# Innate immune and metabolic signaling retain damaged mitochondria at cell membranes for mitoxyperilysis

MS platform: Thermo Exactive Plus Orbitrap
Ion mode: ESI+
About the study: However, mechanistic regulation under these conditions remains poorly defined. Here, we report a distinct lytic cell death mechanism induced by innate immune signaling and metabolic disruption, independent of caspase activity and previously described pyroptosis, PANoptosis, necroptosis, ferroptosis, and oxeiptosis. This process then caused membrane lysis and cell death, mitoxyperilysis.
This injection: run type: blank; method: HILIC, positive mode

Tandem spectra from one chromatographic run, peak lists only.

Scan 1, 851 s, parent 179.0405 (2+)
59.0493 5
74.1539 3
81.0698 4
86.5404 4
91.6218 4
95.0855 3
96.7827 3
96.8964 14
118.9674 8
119.0856 5
123.1166 3
128.1153 3
129.0478 3
133.1013 4
137.0961 4
137.9229 52
151.1124 5
155.9334 100
161.0965 7
164.0404 6
173.9442 8
194.7717 4

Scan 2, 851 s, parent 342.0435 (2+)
68.1439 16
68.9240 16
71.0371 29
72.4927 19
73.0342 100
75.9731 16
81.1934 19
82.7707 18
85.1776 17
89.7069 17
91.6207 23
91.6231 32
110.7946 19
112.0853 21
172.8087 19
173.2187 25
194.5278 20
194.5373 22
199.6758 23
251.0799 20
293.5910 21
348.1576 24

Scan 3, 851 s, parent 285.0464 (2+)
57.0701 92
58.0653 23
67.0542 22
69.0700 100
69.8179 19
71.0371 24
71.0855 24
71.4813 19
74.9309 24
81.0699 95
82.1638 19
83.0855 71
85.0648 28
90.3017 22
95.0856 100
97.1013 34
98.4650 18
108.3666 21
109.1012 42
113.0958 21
123.0807 22
123.1169 24
133.1014 25
135.1170 32
141.0601 24
147.1168 21
151.1480 18
154.7909 20
163.9675 20
171.1174 22
208.0016 22
217.1953 26
225.2215 28
267.2104 36
267.7283 20
273.0819 22

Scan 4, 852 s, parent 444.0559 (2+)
58.0655 3
71.0371 38
73.0341 3
88.0636 21
177.0436 100
179.0406 56

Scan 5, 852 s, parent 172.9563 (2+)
90.9033 39
108.9138 9
131.9299 51
149.9404 100
167.9510 6

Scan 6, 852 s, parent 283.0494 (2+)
50.1861 29
55.0546 39
56.8909 33
57.0702 89
60.9707 35
68.7718 42
69.0700 92
71.0371 65
74.9310 52
81.0699 56
83.0855 59
89.0600 41
90.1591 42
95.0855 68
109.1013 75
119.0859 35
121.1012 100
123.1169 65
131.6047 40
135.1171 75
148.8781 37
159.0949 42
165.0910 36
199.6606 40
222.9382 43
236.8551 44
250.2261 40
252.9507 44
265.1945 50
277.7909 43

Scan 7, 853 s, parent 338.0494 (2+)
54.5635 10
56.1927 10
56.8013 9
57.2516 9
65.8837 10
70.9317 10
71.0371 100
73.0341 17
73.0875 10
73.2244 10
96.5740 10
108.1660 12
117.6342 11
121.0361 11
121.2466 11
121.3277 10
154.3668 12
155.0898 15
165.8665 12
173.4092 12
183.0847 17
188.3693 10
199.3919 14
221.5964 11
225.6820 11
255.9614 12
256.2632 17
263.5831 12
266.0737 14

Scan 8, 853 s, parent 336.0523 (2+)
52.5103 11
56.5781 10
66.8635 9
70.3424 9
71.0371 100
87.4085 9
88.2433 12
91.6222 13
119.1136 11
127.4786 12
131.1555 10
140.6589 10
146.7254 13
158.2550 11
170.8422 11
187.4059 12
208.0099 12
265.3224 12
278.0676 11

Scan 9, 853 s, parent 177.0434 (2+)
94.8990 8
94.9008 7
112.9101 6
116.9720 6
118.9675 11
135.9263 63
149.0961 4
153.9369 100
171.9470 14

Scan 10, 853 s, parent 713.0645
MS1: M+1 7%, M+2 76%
71.0371 15
73.0341 4
88.0636 7
177.0436 84
179.0407 100
181.0377 21
283.0498 10
285.0464 18
287.0437 9
338.0497 6
340.0464 6

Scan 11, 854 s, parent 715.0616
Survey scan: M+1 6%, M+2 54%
71.0371 13
73.0341 6
88.0636 6
177.0436 60
179.0406 100
181.0377 36
283.0494 5
285.0463 14
287.0436 14
338.0501 4
340.0465 4

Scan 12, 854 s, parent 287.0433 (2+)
55.6057 14
57.0700 18
80.6273 16
87.2405 16
91.6206 100
91.6237 54
96.2814 15
96.2849 15
113.0600 70
117.8449 19
129.0183 21
133.5347 18
150.7081 17
160.3342 17
182.0543 15
200.4174 17

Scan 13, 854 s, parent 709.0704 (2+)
71.0371 11
88.0636 6
177.0436 100
179.0407 29
283.0497 13
285.0472 10
336.0529 4

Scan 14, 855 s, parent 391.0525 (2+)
57.0702 8
71.0371 8
71.0856 12
149.0234 100
177.0436 11
179.0407 8

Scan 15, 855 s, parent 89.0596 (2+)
52.8125 2
53.7778 2
56.7952 2
57.2471 2
67.0592 2
71.0683 3
72.0444 14
72.9371 15
74.5335 2
74.9975 4
75.0852 3
77.9988 3
82.3090 2
84.0030 4
84.2034 3
84.9657 3
86.5055 3
87.0041 33
89.0597 100
90.9476 6
91.6212 4
96.0092 5
108.9583 6

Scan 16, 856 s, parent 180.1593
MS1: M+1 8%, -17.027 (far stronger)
53.0054 44
68.0698 40
89.0596 100
107.0702 48
111.0489 38
116.9718 54
121.1417 40
123.8980 41
127.0913 40
155.8770 55

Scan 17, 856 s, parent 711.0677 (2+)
71.0371 15
73.0340 4
88.0635 7
177.0435 100
179.0406 79
181.0376 5
283.0496 12
285.0466 17
287.0439 4
336.0521 4
338.0492 7

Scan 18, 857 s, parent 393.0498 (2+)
50.3129 12
51.2421 12
51.6591 13
52.9035 14
63.9466 14
64.8782 14
71.0173 12
71.0371 20
96.3035 16
102.4147 14
115.9507 15
135.0299 16
135.2728 15
138.0225 18
153.8111 20
161.7935 16
171.1110 18
177.0440 37
177.4479 17
179.0406 100
181.0376 19
181.6552 14
181.9175 18
202.9346 17
210.9920 19
220.4579 20
220.8466 21
229.5328 18
242.0336 20
262.2726 17
267.9440 19
328.1049 19
329.5449 18
340.0363 16
353.0870 21
375.4683 19

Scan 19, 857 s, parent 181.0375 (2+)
57.8322 9
60.0168 8
60.7670 10
66.0774 8
67.7320 9
69.5647 9
79.0542 12
81.0699 10
95.0855 12
97.0646 12
97.8437 10
98.0134 9
98.9754 26
100.4119 12
107.0855 12
116.9719 100
116.9861 13
121.1014 78
123.0805 56
126.9678 10
135.1167 14
139.9230 9
157.9317 13
163.1116 18
174.9726 55
193.3263 11
194.0819 11

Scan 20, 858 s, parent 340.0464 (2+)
58.0106 14
69.5577 18
71.0370 100
73.0341 49
79.7908 18
97.0631 17
108.4157 18
181.4919 23
194.3104 19
201.5824 20
221.1623 19
279.9441 20
289.6078 24
308.5775 23
318.2077 23
356.5119 21

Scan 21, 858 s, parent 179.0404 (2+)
59.0494 4
75.8726 3
76.5987 3
95.0853 5
96.8962 17
114.9069 6
118.9675 8
119.0855 7
121.0644 4
121.1011 3
133.1015 5
137.0960 5
137.9229 65
155.9334 100
161.0960 6
161.1325 3
164.0403 6
173.9442 6
179.0374 4

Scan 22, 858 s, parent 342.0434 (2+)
51.9845 15
53.6238 16
53.7233 17
53.7460 15
58.6126 15
63.5313 16
65.5973 16
65.7847 16
66.1052 16
73.0341 48
73.1767 16
78.5370 18
83.2924 17
89.6625 17
91.6224 100
93.0419 19
98.4071 19
156.3101 19
175.5594 19
182.7211 19
184.6589 21
211.9302 22
218.8287 19
236.4621 21

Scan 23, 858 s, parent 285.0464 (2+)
52.6101 6
56.3200 6
57.0702 28
58.0654 100
58.6805 6
60.2082 5
67.0544 8
67.3397 6
68.2432 6
69.0700 15
71.0372 6
74.9309 13
81.0699 41
83.0855 9
86.3044 6
92.6253 6
95.0856 40
97.1013 16
99.0807 7
104.5341 6
109.1012 31
118.2021 6
123.1169 37
126.8110 7
127.1120 6
133.1013 12
137.0964 7
140.1436 45
145.4701 7
146.4955 7
184.1333 14
212.1281 40
217.1950 7
238.8206 7
263.5928 7
267.2103 9

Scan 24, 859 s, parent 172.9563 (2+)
90.9032 38
108.9138 8
131.9298 55
149.9404 100
167.9509 6

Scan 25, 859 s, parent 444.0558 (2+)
71.0371 35
73.0341 4
88.0636 7
177.0436 100
179.0406 56

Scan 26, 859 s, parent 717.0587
71.0371 12
73.0341 14
88.0636 9
90.0607 3
177.0437 49
179.0406 100
181.0376 61
285.0465 13
287.0442 17
289.0405 11
340.0474 3

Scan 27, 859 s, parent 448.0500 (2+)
71.0371 41
73.0341 17
88.0636 13
90.0606 6
177.0438 38
179.0406 100
181.0377 47
183.0349 4
202.7284 3
268.1597 3
270.5393 3

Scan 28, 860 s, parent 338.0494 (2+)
51.5835 9
51.7745 10
52.3824 9
53.4308 8
54.8127 8
65.3245 10
71.0371 100
73.0341 19
74.9878 9
78.9316 10
81.1206 9
88.2594 10
97.0455 10
100.0452 9
109.0050 10
110.7495 10
145.2375 11
182.0812 14
183.0846 15
231.7194 12
311.0643 13

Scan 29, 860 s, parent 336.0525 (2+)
50.5903 12
55.7203 14
64.5669 13
64.7959 12
71.0274 15
71.0371 100
89.1493 13
91.6219 29
91.7515 12
126.3543 17
128.9570 14
159.8398 14
183.8336 16
219.0573 19
221.7832 16
246.3647 15
350.7279 16

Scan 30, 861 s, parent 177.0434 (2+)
94.8991 10
94.9012 5
112.9099 5
116.9721 8
118.9673 9
135.9265 63
149.0235 5
153.9369 100
171.9474 12
